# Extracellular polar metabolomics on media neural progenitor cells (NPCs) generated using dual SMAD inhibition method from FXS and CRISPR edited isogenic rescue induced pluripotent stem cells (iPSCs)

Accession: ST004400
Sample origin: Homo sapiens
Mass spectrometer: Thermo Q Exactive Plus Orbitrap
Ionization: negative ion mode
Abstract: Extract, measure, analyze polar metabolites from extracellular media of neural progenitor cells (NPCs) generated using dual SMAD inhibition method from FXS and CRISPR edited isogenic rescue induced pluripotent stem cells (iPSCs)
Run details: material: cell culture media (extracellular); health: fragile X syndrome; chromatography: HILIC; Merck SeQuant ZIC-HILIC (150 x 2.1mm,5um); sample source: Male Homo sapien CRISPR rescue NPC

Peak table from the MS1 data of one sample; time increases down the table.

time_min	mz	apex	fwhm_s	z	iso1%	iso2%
1.82	181.061	1.3e5	21	-	-	-
1.82	203.057	1.2e5	16	-	-	-
1.82	107.060	1.1e5	16	-	-	-
1.82	100.984	1.1e5	9	-	-	-
1.82	155.045	1.1e5	19	-	-	-
1.82	115.014	1.1e5	13	-	-	-
1.82	180.077	1.0e5	21	-	-	-
1.82	182.046	1.0e5	21	-	-	-
1.82	167.045	9.7e4	11	-	-	-
1.82	189.041	8.5e4	7	-	-	-
1.82	137.046	8.0e4	10	-	-	-
1.82	633.199	7.9e4	7	-	-	-
1.82	121.059	7.5e4	7	-	-	-
1.84	134.041	5.2e5	19	-	-	-
1.84	165.040	2.1e5	16	-	-	-
1.84	239.060	1.5e5	13	-	-	-
1.84	170.045	1.2e5	37	-	-	-
1.84	130.929	1.1e5	59	-	-	-
1.84	149.054	9.7e4	7	-	-	-
1.84	215.093	9.3e4	10	-	-	-
1.84	175.050	9.1e4	10	-	-	-
1.86	167.082	8.4e4	20	-	-	-
1.89	134.035	7.6e5	6	-	-	-
1.89	252.073	1.9e5	8	-	-	-
1.89	134.061	1.3e5	6	-	-	-
1.89	124.016	1.3e5	10	-	-	-
1.89	251.096	1.2e5	9	-	-	-
1.89	223.028	8.8e4	17	-	-	-
1.89	353.049	8.7e4	13	-	-	-
1.89	313.079	7.3e4	9	1	13	-
1.91	132.041	2.0e5	27	-	-	-
1.91	268.069	8.9e4	9	-	-	-
1.94	157.086	8.4e4	6	-	-	-
1.94	114.935	7.7e4	6	-	-	-
1.96	133.996	1.8e5	21	-	-	-
1.96	134.055	1.4e5	7	-	-	-
1.96	321.074	1.3e5	6	-	-	-
1.96	117.045	1.1e5	13	-	-	-
1.96	195.077	1.1e5	16	-	-	-
1.96	312.291	9.8e4	17	1	22	-
1.96	295.119	9.0e4	7	-	-	-
1.98	162.030	1.7e5	9	-	-	-
1.98	147.030	1.6e5	10	-	-	-
1.98	115.050	1.6e5	23	-	-	-
1.98	104.024	1.3e5	11	-	-	-
1.98	169.833	1.3e5	16	-	-	-
1.98	207.066	1.1e5	56	-	-	-
1.98	84.044	1.1e5	20	-	-	-
1.98	208.061	9.8e4	16	-	-	-
1.98	172.070	9.4e4	9	-	-	-
1.98	149.054	8.8e4	6	-	-	-
1.98	172.051	8.1e4	6	-	-	-
1.98	127.003	7.7e4	10	-	-	-
2.01	94.003	2.8e5	9	-	-	-
2.01	98.035	1.7e5	10	-	-	-
2.01	79.956	1.6e5	26	-	-	-
2.01	176.046	1.5e5	11	-	-	-
2.01	84.027	1.3e5	6	-	-	-
2.01	205.072	1.2e5	7	-	-	-
2.01	175.025	9.4e4	6	-	-	-
2.01	192.066	9.1e4	7	-	-	-
2.01	269.140	9.1e4	9	-	-	-
2.01	189.066	9.0e4	16	-	-	-
2.01	118.008	8.4e4	13	-	-	-
2.01	125.017	8.2e4	14	-	-	-
2.01	201.089	8.0e4	13	-	-	-
2.01	190.050	7.6e4	16	-	-	-
2.01	367.065	2.2e5	9	1	23	-
2.03	144.029	9.8e4	11	-	-	-
2.03	218.068	8.4e4	9	-	-	-
2.04	288.909	9.4e4	19	-	-	-
2.06	286.912	2.2e5	16	-	-	-
2.08	181.053	2.3e5	7	-	-	-
2.08	249.032	2.2e5	7	1	19	-
2.08	210.931	1.6e5	29	-	-	-
2.08	167.836	1.6e5	14	-	-	-
2.08	132.867	1.1e5	19	-	-	-
2.08	188.038	9.5e4	9	-	-	-
2.08	148.039	8.8e4	21	-	-	-
2.08	103.002	8.4e4	7	-	-	-
2.08	177.055	7.7e4	6	-	-	-
2.10	134.060	1.8e5	9	-	-	-
2.10	131.038	1.2e5	6	-	-	-
2.10	134.030	1.0e5	7	-	-	-
2.13	193.061	9.5e4	20	-	-	-
2.13	139.006	9.3e4	26	-	-	-
2.13	127.003	8.4e4	6	-	-	-
2.13	84.027	7.6e4	6	-	-	-
2.15	221.082	1.9e5	8	-	-	-
2.15	163.049	1.4e5	20	-	-	-
2.15	136.053	9.5e4	17	-	-	-
2.15	174.954	9.4e4	9	-	-	-
2.15	204.066	9.2e4	20	-	-	-
2.15	154.983	9.0e4	7	-	-	-
2.15	172.969	8.7e4	6	-	-	-
2.15	124.016	8.5e4	9	-	-	-
2.15	91.039	8.4e4	9	-	-	-
2.15	248.582	7.3e4	9	-	-	-
2.17	134.041	5.2e5	17	-	-	-
2.17	144.037	9.8e4	19	-	-	-
2.17	194.082	7.8e4	6	-	-	-
2.17	219.077	7.5e4	11	-	-	-
2.20	171.138	1.6e5	79	-	-	-
2.20	177.066	1.2e5	23	-	-	-
2.20	179.034	1.1e5	30	-	-	-
2.20	277.018	1.0e5	9	-	-	-
2.20	96.984	8.8e4	11	-	-	-
2.20	167.082	7.5e4	10	-	-	-
2.22	251.092	2.1e5	7	-	-	-
2.22	182.046	1.1e5	9	-	-	-
2.22	227.107	1.0e5	10	1	17	-
2.23	375.181	6.4e5	9	1	25	3
2.23	301.145	4.5e5	9	1	20	-
2.25	94.003	3.5e5	16	-	-	-
2.25	120.019	2.3e5	10	-	-	-
2.25	100.003	1.9e5	11	-	-	-
2.25	98.035	1.9e5	10	-	-	-
2.25	351.033	1.7e5	9	1	22	-
2.25	156.066	1.7e5	66	-	-	-
2.25	218.104	1.6e5	24	-	-	-
2.25	176.046	1.4e5	21	-	-	-
2.25	187.081	8.1e4	9	-	-	-
2.27	132.041	2.0e5	7	-	-	-
2.27	110.974	1.5e5	23	-	-	-
2.27	169.061	1.1e5	10	-	-	-
2.27	155.082	9.9e4	9	-	-	-
2.27	117.927	9.4e4	7	-	-	-
2.27	187.006	8.8e4	9	-	-	-
2.27	143.070	8.5e4	10	-	-	-
2.27	242.176	1.3e5	7	1	16	-
2.29	221.104	3.0e5	10	1	6	-
2.29	194.939	1.2e5	10	-	-	-
2.32	134.041	5.0e5	30	-	-	-
2.32	134.052	4.9e5	9	-	-	-
2.32	194.905	4.6e5	14	-	-	-
2.32	129.091	4.2e5	11	-	-	-
2.32	171.102	3.6e5	14	-	-	-
2.32	195.077	9.6e4	10	-	-	-
2.32	272.883	7.4e4	16	-	-	-
2.34	207.011	7.5e5	7	-	-	-
2.34	116.927	6.9e5	9	-	-	-
2.34	185.027	3.1e5	6	-	-	-
2.34	111.044	1.6e5	23	-	-	-
2.34	82.065	1.4e5	17	-	-	-
2.34	153.066	1.3e5	36	-	-	-
2.34	213.077	1.3e5	19	-	-	-
2.34	164.071	1.3e5	13	-	-	-
2.34	162.055	1.2e5	13	-	-	-
2.34	208.061	1.1e5	13	-	-	-
2.34	140.071	1.1e5	31	-	-	-
2.34	210.931	1.0e5	6	-	-	-
2.34	399.109	1.0e5	7	1	23	-
2.34	187.097	1.0e5	6	-	-	-
2.34	183.077	9.8e4	31	-	-	-
2.34	310.902	9.6e4	9	-	-	-
2.34	204.066	9.4e4	7	-	-	-
2.34	270.101	8.1e4	6	-	-	-
2.35	415.140	9.3e4	9	1	22	-
2.37	107.024	7.3e5	21	-	-	-
2.37	108.019	5.2e5	17	-	-	-
2.37	111.055	3.6e5	17	-	-	-
2.37	158.046	3.1e5	19	-	-	-
2.37	158.071	2.9e5	21	-	-	-
2.37	164.045	2.9e5	20	-	-	-
2.37	165.077	2.9e5	16	-	-	-
2.37	120.019	2.8e5	7	-	-	-
2.37	138.030	2.4e5	16	-	-	-
2.37	146.054	2.2e5	10	-	-	-
2.37	89.013	2.2e5	10	-	-	-
2.37	178.061	2.0e5	21	-	-	-
2.37	215.093	1.8e5	9	-	-	-
2.37	158.035	1.8e5	9	-	-	-
2.37	147.030	1.6e5	10	-	-	-
2.37	142.040	1.6e5	19	-	-	-
2.37	177.041	1.6e5	9	-	-	-
2.37	118.003	1.3e5	10	-	-	-
2.37	117.045	1.2e5	16	-	-	-
2.37	97.003	1.2e5	6	-	-	-
2.37	106.036	1.2e5	6	-	-	-
2.37	119.043	1.2e5	10	-	-	-
2.37	115.014	1.1e5	6	-	-	-
2.37	144.019	1.1e5	7	-	-	-
2.37	181.061	1.0e5	13	-	-	-
2.37	108.032	8.8e4	6	-	-	-
2.37	219.077	7.3e4	6	-	-	-
2.37	231.124	2.0e5	6	-	-	-
2.37	292.892	1.0e5	13	-	-	-
2.39	116.024	3.6e5	19	-	-	-
2.39	76.003	2.9e5	9	-	-	-
2.39	148.062	2.6e5	31	-	-	-
2.39	191.057	2.1e5	19	-	-	-
2.39	98.035	1.7e5	10	-	-	-
2.39	169.051	1.7e5	19	-	-	-
2.39	104.024	1.6e5	9	-	-	-
2.39	220.083	1.2e5	6	-	-	-
2.39	207.077	1.2e5	6	-	-	-
2.39	220.101	8.2e4	3	-	-	-
2.41	93.008	7.5e5	6	-	-	-
2.41	175.062	7.3e5	19	-	-	-
2.41	189.077	6.7e5	11	-	-	-
2.41	115.075	6.5e5	9	-	-	-
2.41	187.062	5.9e5	10	-	-	-
2.41	173.082	5.5e5	11	-	-	-
2.41	177.077	5.1e5	11	-	-	-
2.41	146.035	5.1e5	17	-	-	-
2.41	160.051	4.5e5	19	-	-	-
2.41	185.082	4.3e5	10	-	-	-
2.41	228.088	3.8e5	9	-	-	-
2.41	201.077	3.4e5	13	-	-	-
2.41	164.082	3.3e5	10	-	-	-
2.41	161.082	3.3e5	17	-	-	-
2.41	134.071	3.3e5	11	-	-	-
2.41	96.055	3.3e5	21	-	-	-
2.41	200.093	3.0e5	21	-	-	-
2.41	203.093	2.9e5	10	-	-	-
2.41	174.066	2.9e5	13	-	-	-
2.41	166.061	2.8e5	7	-	-	-
2.41	188.093	2.6e5	7	-	-	-
2.41	152.045	2.5e5	19	-	-	-
2.41	188.057	2.4e5	23	-	-	-
2.41	255.100	2.2e5	10	-	-	-
2.41	132.019	2.2e5	11	-	-	-
2.41	230.104	2.2e5	14	-	-	-
2.41	211.073	2.1e5	9	-	-	-
2.41	199.073	2.1e5	9	-	-	-
2.41	167.057	1.9e5	14	-	-	-
2.41	122.071	1.8e5	11	-	-	-
2.41	182.045	1.7e5	6	-	-	-
2.41	137.046	1.6e5	7	-	-	-
2.41	115.050	1.5e5	13	-	-	-
2.41	134.060	1.4e5	10	-	-	-
2.41	94.040	1.4e5	9	-	-	-
2.41	218.068	1.3e5	9	-	-	-
2.41	146.024	1.3e5	40	-	-	-
2.41	207.066	1.3e5	9	-	-	-
2.41	190.061	1.1e5	7	-	-	-
2.41	282.111	1.0e5	6	-	-	-
2.41	265.084	8.6e4	4	-	-	-
2.41	231.088	8.0e4	4	-	-	-
2.41	296.127	8.0e4	4	-	-	-
2.44	191.093	2.2e5	10	-	-	-
2.44	140.045	2.2e5	9	-	-	-
2.44	157.086	1.5e5	7	-	-	-
2.44	236.093	1.3e5	7	-	-	-
2.44	100.998	1.0e5	6	-	-	-
2.46	116.901	7.8e5	7	-	-	-
2.46	116.865	3.3e5	17	-	-	-
2.46	185.111	1.3e5	14	-	-	-
2.46	128.037	1.2e5	7	-	-	-
2.46	262.819	9.4e4	11	-	-	-
2.46	271.923	7.6e4	9	-	-	-
2.48	160.889	3.3e5	10	-	-	-
2.48	118.861	3.2e5	17	-	-	-
2.48	162.886	3.1e5	6	-	-	-
2.48	412.840	1.6e5	20	1	37	-
2.48	427.994	7.7e4	14	-	-	-
2.51	181.050	1.9e5	37	-	-	-
2.51	508.672	1.3e5	11	1	18	-
2.51	534.660	8.4e4	11	-	-	-
2.51	237.134	8.1e4	4	-	-	-
2.51	474.816	7.4e4	13	1	14	-
2.53	134.041	4.5e5	14	-	-	-
2.53	302.066	4.2e5	10	-	-	-
2.53	118.944	3.7e5	10	-	-	-
2.53	215.984	2.7e5	8	-	-	-
2.53	125.043	2.5e5	47	-	-	-
2.53	218.855	2.4e5	11	-	-	-
2.53	155.946	2.0e5	40	-	-	-
2.53	510.669	1.7e5	11	1	19	83
2.53	96.921	1.7e5	11	-	-	-
2.53	346.780	9.7e4	8	-	-	-
2.54	514.663	7.5e4	11	1	19	41
2.55	108.901	3.8e5	14	-	-	-
2.55	110.898	2.6e5	13	-	-	-
2.55	132.041	1.9e5	24	-	-	-
2.55	134.095	1.7e5	13	-	-	-
2.55	239.078	1.3e5	20	-	-	-
2.55	162.959	1.2e5	7	-	-	-
2.55	267.086	9.3e4	7	-	-	-
2.55	249.063	8.3e4	4	-	-	-
2.55	472.819	8.1e4	13	1	15	-
2.56	532.664	8.7e4	14	-	-	-
2.58	336.859	3.8e5	17	-	-	-
2.58	220.852	2.9e5	13	-	-	-
2.58	118.894	2.8e5	7	-	-	-
2.58	134.054	2.4e5	11	-	-	-
2.58	118.916	1.9e5	6	-	-	-
2.58	116.915	1.8e5	6	-	-	-
2.58	95.060	1.6e5	7	-	-	-
2.58	118.893	1.5e5	6	-	-	-
2.58	130.929	1.3e5	30	-	-	-
2.58	304.063	1.1e5	14	1	10	-
2.60	80.915	4.7e5	13	-	-	-
2.60	174.954	3.8e5	21	-	-	-
2.60	334.862	2.3e5	14	1	5	-
2.60	140.045	2.0e5	14	-	-	-
2.60	116.919	2.0e5	8	-	-	-
2.60	414.836	1.6e5	17	1	12	33
2.60	118.887	1.3e5	6	-	-	-
2.60	107.060	1.3e5	61	-	-	-
2.60	150.001	1.2e5	7	-	-	-
2.60	176.862	1.0e5	6	-	-	-
2.60	183.077	9.4e4	6	-	-	-
2.60	244.120	9.2e4	4	-	-	-
2.60	193.061	9.2e4	7	-	-	-
2.60	237.992	7.9e4	6	-	-	-
2.60	236.125	7.5e4	4	-	-	-
2.62	78.917	3.7e5	13	-	-	-
2.62	338.856	1.3e5	6	-	-	-
2.62	177.066	9.8e4	7	-	-	-
2.62	157.086	7.7e4	10	-	-	-
2.65	140.950	6.2e5	13	-	-	-
2.65	116.911	5.1e5	13	-	-	-
2.65	134.051	4.8e5	31	-	-	-
2.65	162.041	2.8e5	147	-	-	-
2.65	146.024	1.7e5	40	-	-	-
2.65	114.027	1.2e5	7	-	-	-
2.65	348.777	8.6e4	6	-	-	-
2.65	136.047	8.5e4	6	-	-	-
2.67	142.947	4.0e5	14	-	-	-
2.67	74.990	3.2e5	14	-	-	-
2.67	150.055	2.2e5	41	-	-	-
2.67	204.066	1.1e5	9	-	-	-
2.67	144.945	9.9e4	6	-	-	-
2.67	207.066	9.2e4	6	-	-	-
2.70	134.051	5.1e5	34	-	-	-
2.70	131.070	1.9e5	21	-	-	-
2.70	82.065	1.2e5	9	-	-	-
2.70	133.045	1.2e5	18	-	-	-
2.70	136.998	1.0e5	16	-	-	-
2.72	180.033	6.7e5	24	-	-	-
2.72	104.974	2.0e5	13	-	-	-
2.72	168.066	1.7e5	40	-	-	-
2.72	115.050	1.3e5	11	-	-	-
2.72	221.067	7.6e4	7	-	-	-
2.74	173.082	5.9e5	18	-	-	-
2.74	156.056	3.0e5	21	-	-	-
2.74	119.060	3.0e5	14	-	-	-
2.74	89.013	2.9e5	7	-	-	-
2.74	191.093	2.5e5	27	-	-	-
2.74	138.055	2.5e5	45	-	-	-
2.74	171.102	1.7e5	36	-	-	-
2.74	232.084	1.7e5	9	-	-	-
2.74	176.046	1.6e5	6	-	-	-
2.74	218.068	1.5e5	6	-	-	-
2.74	96.044	1.5e5	43	-	-	-
2.74	218.104	1.4e5	37	-	-	-
2.74	215.093	1.1e5	27	-	-	-
2.74	160.070	1.1e5	6	-	-	-
2.74	118.003	1.0e5	11	-	-	-
2.74	92.032	9.9e4	7	-	-	-
2.74	192.077	9.7e4	7	-	-	-
2.74	168.049	8.0e4	9	-	-	-
2.77	134.041	5.1e5	13	-	-	-
2.77	181.991	4.6e5	11	-	-	-
2.77	119.024	3.4e5	11	-	-	-
2.77	200.093	2.6e5	14	-	-	-
2.77	174.066	2.5e5	10	-	-	-
2.77	95.012	2.0e5	40	-	-	-
2.77	199.061	1.8e5	40	-	-	-
2.77	151.061	1.8e5	16	-	-	-
2.77	199.073	1.7e5	9	-	-	-
2.77	114.055	1.6e5	44	-	-	-
2.77	134.096	1.6e5	13	-	-	-
2.77	147.030	1.4e5	7	-	-	-
2.77	176.082	1.3e5	11	-	-	-
2.77	177.066	1.2e5	26	-	-	-
2.77	146.045	1.1e5	9	-	-	-
2.77	163.049	1.0e5	23	-	-	-
2.77	201.088	9.9e4	7	-	-	-
2.77	195.077	9.8e4	17	-	-	-
2.77	172.070	9.4e4	7	-	-	-
2.77	121.059	9.2e4	6	-	-	-
2.77	220.083	7.4e4	6	-	-	-
2.79	154.050	2.4e5	41	-	-	-
2.79	137.939	1.5e5	34	-	-	-
2.79	206.046	7.7e4	6	-	-	-
2.81	139.006	1.7e5	20	-	-	-
2.81	133.996	1.6e5	44	-	-	-
2.81	171.077	1.4e5	43	-	-	-
2.81	185.092	1.2e5	21	-	-	-
2.81	114.027	1.0e5	21	-	-	-
2.81	144.037	9.5e4	7	-	-	-
2.84	205.159	1.7e5	27	-	-	-
2.84	157.086	8.8e4	17	-	-	-
2.84	90.970	8.0e4	6	-	-	-
2.86	179.082	1.4e5	23	-	-	-
2.86	164.034	1.1e5	24	-	-	-
2.86	204.066	8.9e4	6	-	-	-
2.86	234.921	7.9e4	40	-	-	-
2.89	188.093	1.8e5	30	-	-	-
2.89	182.046	1.3e5	21	-	-	-
2.89	156.943	1.2e5	19	-	-	-
2.89	132.048	1.0e5	6	-	-	-
2.91	108.019	7.8e5	7	-	-	-
2.91	175.062	7.4e5	9	-	-	-
2.91	95.024	7.0e5	7	-	-	-
2.91	162.066	6.5e5	19	-	-	-
2.91	177.077	6.1e5	7	-	-	-
2.91	76.003	5.6e5	7	-	-	-
